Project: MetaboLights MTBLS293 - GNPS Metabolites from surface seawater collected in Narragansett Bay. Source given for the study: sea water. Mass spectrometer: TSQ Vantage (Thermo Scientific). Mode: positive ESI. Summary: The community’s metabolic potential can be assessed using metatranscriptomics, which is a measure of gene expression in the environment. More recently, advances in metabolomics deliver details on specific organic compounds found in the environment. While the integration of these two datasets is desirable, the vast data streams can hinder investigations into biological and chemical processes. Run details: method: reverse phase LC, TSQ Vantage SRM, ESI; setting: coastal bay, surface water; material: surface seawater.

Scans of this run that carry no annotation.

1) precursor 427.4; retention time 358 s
{"peak_list": [[418.9, 10], [409.1, 3], [390.8, 7], [388.9, 6], [385.8, 4], [373.3, 6], [368.8, 4], [337.8, 2], [318.1, 3], [301.5, 4], [292.9, 3], [287.1, 41], [269.0, 100], [268.3, 9], [251.4, 4], [140.9, 3], [131.0, 3], [129.0, 21]]}

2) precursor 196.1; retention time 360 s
{"peak_list": [[196.1, 18], [187.0, 16], [178.9, 73], [178.0, 42], [175.2, 8], [167.9, 19], [166.9, 5], [166.2, 8], [161.2, 89], [160.4, 5], [155.0, 100], [154.1, 18], [153.1, 12], [150.9, 7], [149.9, 20], [149.2, 9], [135.1, 11], [134.2, 12], [133.0, 16], [119.0, 11], [107.1, 8], [97.9, 4], [96.1, 6], [95.0, 6], [89.9, 5], [85.8, 4], [84.0, 12], [80.9, 7]]}

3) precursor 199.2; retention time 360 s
{"peak_list": [[199.2, 85], [189.7, 8], [181.1, 24], [169.0, 4], [163.1, 6], [158.0, 100], [157.1, 5], [152.8, 3], [129.1, 2], [126.1, 4], [122.1, 4], [111.0, 9], [108.0, 7], [107.0, 2], [100.1, 3], [98.0, 6], [97.2, 6], [96.1, 3], [94.1, 3], [85.1, 4], [83.9, 4], [83.1, 7], [81.9, 3], [80.9, 4], [79.9, 2], [78.8, 3], [70.9, 3], [69.0, 3]]}

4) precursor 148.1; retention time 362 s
{"peak_list": [[148.1, 43], [138.8, 74], [138.0, 12], [136.3, 95], [130.9, 25], [130.0, 100], [127.6, 27], [127.0, 48], [121.1, 30], [107.0, 17], [106.3, 7], [103.9, 23], [102.9, 3], [95.0, 15], [89.9, 6], [85.9, 6], [84.7, 4], [68.0, 6], [60.0, 18]]}

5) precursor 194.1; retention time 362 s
{"peak_list": [[194.2, 11], [177.0, 8], [176.1, 8], [170.8, 4], [166.0, 14], [159.2, 3], [152.8, 100], [151.9, 6], [149.3, 3], [148.0, 4], [135.1, 23], [99.9, 2], [58.0, 4]]}

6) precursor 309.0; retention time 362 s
{"peak_list": [[300.4, 25], [299.6, 11], [297.3, 42], [291.1, 100], [290.0, 4], [286.3, 11], [282.1, 12], [273.9, 15], [268.0, 39], [266.9, 5], [266.1, 7], [265.4, 7], [263.0, 53], [252.9, 8], [248.1, 4], [247.3, 9], [245.8, 6], [235.2, 7], [234.2, 12], [231.2, 25], [201.2, 4], [199.1, 10], [197.0, 6], [189.3, 7], [167.3, 6], [165.9, 5], [118.0, 4], [111.2, 5]]}

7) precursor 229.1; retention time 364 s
{"peak_list": [[229.1, 8], [222.9, 7], [212.0, 8], [211.0, 100], [193.1, 13], [188.0, 6], [186.9, 4], [186.2, 3], [173.0, 4], [151.1, 9], [147.0, 33], [130.4, 4], [129.0, 21], [111.2, 5], [109.0, 5], [82.9, 4]]}

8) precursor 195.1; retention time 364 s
{"peak_list": [[195.1, 9], [186.0, 2], [177.0, 14], [167.1, 3], [163.2, 3], [153.8, 100], [152.9, 5], [151.0, 3], [149.2, 4], [138.1, 10], [136.0, 2], [135.0, 4], [133.0, 19], [107.0, 4], [89.0, 14]]}

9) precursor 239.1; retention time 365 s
{"peak_list": [[221.1, 7], [195.1, 10], [177.1, 21], [163.1, 2], [151.1, 8], [133.0, 100], [88.9, 35]]}

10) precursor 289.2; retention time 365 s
{"peak_list": [[289.4, 3], [272.2, 10], [271.0, 100], [265.8, 9], [259.7, 9], [258.4, 12], [252.9, 10], [248.2, 6], [247.7, 44], [247.0, 7], [245.3, 46], [242.9, 42], [239.0, 4], [228.9, 7], [225.0, 18], [221.0, 19], [216.6, 38], [202.3, 4], [201.2, 6], [194.9, 6], [188.7, 3], [176.1, 6], [174.1, 4], [173.0, 7], [144.9, 13], [127.0, 6], [115.9, 3], [86.3, 10]]}

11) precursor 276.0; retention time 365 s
{"peak_list": [[269.4, 6], [267.8, 4], [267.0, 17], [259.2, 7], [258.0, 9], [257.1, 14], [254.7, 28], [254.1, 56], [252.7, 6], [244.1, 6], [241.1, 9], [239.1, 5], [236.2, 11], [234.8, 100], [233.9, 15], [233.1, 4], [232.1, 10], [226.1, 4], [218.1, 6], [217.1, 4], [213.2, 7], [209.2, 6], [202.0, 9], [179.9, 6], [170.9, 5], [169.8, 5], [159.0, 4], [90.1, 3]]}

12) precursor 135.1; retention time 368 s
{"peak_list": [[117.0, 56], [88.9, 100], [72.9, 46]]}

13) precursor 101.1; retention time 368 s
{"peak_list": [[83.9, 13], [83.0, 51], [73.9, 10], [73.0, 18], [59.9, 100], [58.8, 17], [58.0, 3], [54.9, 4]]}

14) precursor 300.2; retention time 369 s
{"peak_list": [[282.9, 20], [281.9, 100], [276.8, 3], [265.0, 18], [264.1, 6], [259.8, 5], [259.0, 10], [256.3, 5], [254.0, 2], [247.0, 24], [239.2, 16], [212.0, 4], [210.5, 3], [158.1, 4], [148.0, 2], [137.0, 2], [98.1, 2]]}

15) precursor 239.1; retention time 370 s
{"peak_list": [[222.0, 14], [199.0, 4], [196.0, 13], [195.1, 40], [178.1, 28], [177.1, 7], [152.1, 10], [151.0, 7], [134.0, 100], [133.0, 67], [89.9, 25], [88.9, 33]]}

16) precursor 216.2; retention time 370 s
{"peak_list": [[216.2, 5], [207.0, 3], [199.0, 41], [198.0, 33], [192.8, 16], [189.0, 5], [181.0, 3], [178.0, 3], [174.8, 100], [173.0, 6], [171.1, 38], [169.9, 15], [169.0, 5], [166.0, 2], [163.1, 5], [160.1, 10], [149.0, 7], [146.3, 12], [134.1, 6], [116.0, 2], [98.0, 2]]}

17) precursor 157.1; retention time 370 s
{"peak_list": [[157.0, 34], [147.5, 4], [145.4, 13], [140.1, 12], [139.0, 100], [136.2, 7], [135.3, 2], [124.9, 4], [115.8, 92], [114.9, 5], [113.9, 8], [113.1, 12], [112.0, 2], [111.1, 6], [97.8, 6], [97.1, 13], [95.9, 4], [94.8, 5], [93.1, 5], [85.3, 2]]}

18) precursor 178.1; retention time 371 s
{"peak_list": [[178.1, 100], [168.5, 11], [161.1, 6], [159.9, 9], [158.1, 10], [151.1, 2], [150.1, 12], [137.2, 6], [136.5, 3], [135.1, 1], [134.1, 1], [131.9, 10], [124.1, 1], [116.0, 26], [109.0, 1], [104.9, 1], [88.0, 49]]}

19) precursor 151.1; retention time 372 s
{"peak_list": [[151.1, 9], [138.9, 34], [138.2, 8], [134.0, 2], [132.9, 82], [130.5, 31], [129.9, 98], [123.1, 10], [109.9, 63], [109.1, 3], [107.1, 13], [105.0, 4], [94.7, 2], [88.9, 100], [63.0, 3], [57.0, 2]]}

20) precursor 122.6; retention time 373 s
{"peak_list": [[107.1, 26], [105.9, 5], [103.8, 100], [102.0, 24], [101.5, 58], [96.2, 14], [94.3, 32], [88.0, 8], [81.0, 46], [79.0, 3], [75.9, 2], [59.0, 9], [58.0, 15]]}

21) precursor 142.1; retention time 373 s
{"peak_list": [[131.4, 5], [130.7, 3], [125.9, 5], [125.0, 100], [121.9, 4], [119.9, 2], [114.9, 3], [107.0, 32], [101.9, 15], [98.9, 4], [97.0, 32], [83.0, 9], [70.9, 12]]}

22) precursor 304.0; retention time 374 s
{"peak_list": [[295.6, 27], [287.2, 12], [286.0, 49], [280.9, 21], [277.6, 22], [272.4, 8], [268.0, 7], [263.3, 6], [262.7, 100], [261.9, 6], [260.8, 4], [259.2, 4], [257.8, 20], [254.1, 8], [247.1, 11], [245.1, 53], [231.0, 11], [228.8, 5], [219.1, 46], [218.0, 14], [214.1, 21], [207.2, 11], [201.3, 4], [197.0, 12], [195.7, 11], [179.1, 15], [138.2, 7], [105.0, 11]]}

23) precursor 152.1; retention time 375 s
{"peak_list": [[141.2, 11], [136.1, 38], [134.9, 100], [133.1, 2], [132.5, 2], [131.9, 7], [130.0, 8], [126.0, 16], [125.0, 83], [124.1, 5], [111.9, 29], [111.0, 27], [110.0, 7], [109.0, 21], [97.1, 8], [96.4, 5], [95.3, 3], [94.7, 4], [93.0, 67], [90.1, 5], [69.0, 3]]}

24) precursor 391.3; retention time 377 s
{"peak_list": [[375.5, 40], [374.9, 21], [356.8, 9], [352.0, 7], [350.0, 10], [349.3, 22], [347.1, 9], [345.1, 18], [330.7, 19], [281.3, 39], [280.1, 29], [263.0, 13], [262.3, 39], [260.5, 8], [169.1, 21], [167.8, 13], [166.9, 59], [151.1, 70], [150.0, 100], [148.9, 38], [137.0, 10]]}

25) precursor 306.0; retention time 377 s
{"peak_list": [[306.3, 2], [296.5, 2], [288.9, 100], [288.1, 12], [287.3, 4], [271.1, 5], [269.8, 32], [265.1, 4], [261.6, 3], [235.0, 2], [216.7, 5], [216.1, 5], [194.2, 2], [144.9, 7]]}

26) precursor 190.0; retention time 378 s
{"peak_list": [[189.9, 7], [181.0, 4], [173.1, 38], [172.0, 35], [169.1, 12], [163.3, 3], [161.4, 4], [158.2, 3], [155.1, 5], [148.9, 100], [148.0, 6], [146.1, 10], [144.9, 4], [144.1, 6], [131.1, 4], [125.0, 3], [107.9, 3], [100.1, 2], [88.1, 6], [84.9, 5]]}

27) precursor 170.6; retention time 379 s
{"peak_list": [[158.6, 3], [153.1, 21], [151.9, 16], [150.0, 5], [149.4, 5], [129.9, 6], [129.0, 5], [128.2, 5], [127.2, 3], [126.1, 3], [124.9, 3], [124.2, 4], [111.9, 3], [110.8, 2], [98.1, 6], [88.9, 100], [71.9, 17]]}

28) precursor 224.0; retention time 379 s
{"peak_list": [[224.1, 20], [208.0, 11], [207.0, 13], [206.0, 15], [205.2, 8], [200.9, 20], [196.8, 6], [196.1, 3], [195.1, 3], [192.2, 3], [188.1, 5], [183.0, 100], [181.7, 11], [181.1, 9], [180.1, 4], [179.0, 4], [178.1, 51], [177.0, 37], [174.0, 9], [164.9, 51], [164.1, 2], [139.2, 2], [135.1, 3], [126.1, 2], [121.2, 7], [93.0, 7]]}

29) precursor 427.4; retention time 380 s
{"peak_list": [[409.1, 11], [382.4, 2], [347.9, 3], [337.1, 9], [327.7, 6], [315.2, 7], [307.4, 4], [287.6, 3], [287.0, 48], [269.1, 100], [251.2, 3], [171.2, 5], [149.3, 6], [128.9, 51]]}

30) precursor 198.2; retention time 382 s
{"peak_list": [[189.6, 11], [182.1, 4], [181.0, 36], [178.0, 5], [163.0, 16], [157.9, 100], [157.0, 5], [153.1, 6], [149.0, 3], [139.1, 4], [126.0, 4], [122.0, 5], [112.1, 5], [111.1, 11], [108.2, 3], [107.1, 5], [98.0, 8], [96.9, 10], [95.1, 7], [93.9, 5], [93.1, 5], [85.9, 4], [84.0, 5], [83.0, 9], [82.0, 5], [81.0, 6], [80.1, 3], [69.8, 4]]}
